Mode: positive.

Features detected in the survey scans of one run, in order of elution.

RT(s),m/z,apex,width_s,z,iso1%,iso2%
430,387.137,3.5e1,4,-,-,-
430,107.094,2.3e1,4,-,-,-
430,119.089,1.8e1,4,-,-,-
430,121.103,1.7e1,4,-,-,-
430,708.323,8.0e1,6,-,-,-
430,346.248,7.6e1,5,-,-,-
430,177.127,7.1e1,4,-,-,-
430,709.336,5.6e1,4,-,-,-
430,707.318,2.1e1,3,-,-,-
430,223.138,1.6e1,2,-,-,-
431,557.131,7.4e1,4,-,-,-
431,1039.526,1.7e1,4,-,-,-
431,386.140,2.4e1,4,-,-,-
431,363.156,2.1e1,2,-,-,-
433,111.988,2.0e1,3,-,-,-
434,139.990,1.6e1,3,-,-,-
435,141.963,4.0e1,5,-,-,-
435,729.305,1.5e1,5,-,-,-
436,130.014,2.0e1,3,-,-,-
436,114.974,1.5e1,5,-,-,-
437,659.098,3.8e1,4,-,-,-
437,549.094,2.2e1,5,-,-,-
438,110.025,2.1e1,8,-,-,-
438,102.021,1.8e1,4,-,-,-
438,112.965,1.7e1,9,-,-,-
440,141.962,4.1e1,15,-,-,-
440,110.022,2.3e1,8,-,-,-
441,130.971,6.1e1,23,-,-,-
441,115.971,1.6e1,7,-,-,-
442,111.989,2.6e1,7,-,-,-
443,158.003,3.4e1,11,-,-,-
443,396.207,3.1e1,5,-,-,-
443,331.075,2.3e1,6,-,-,-
443,100.515,1.6e1,13,-,-,-
443,102.020,1.6e1,3,-,-,-
444,169.977,2.0e1,11,-,-,-
444,128.955,5.5e1,12,-,-,-
445,130.012,1.9e1,8,-,-,-
446,111.988,3.0e1,6,-,-,-
447,171.992,1.5e1,4,-,-,-
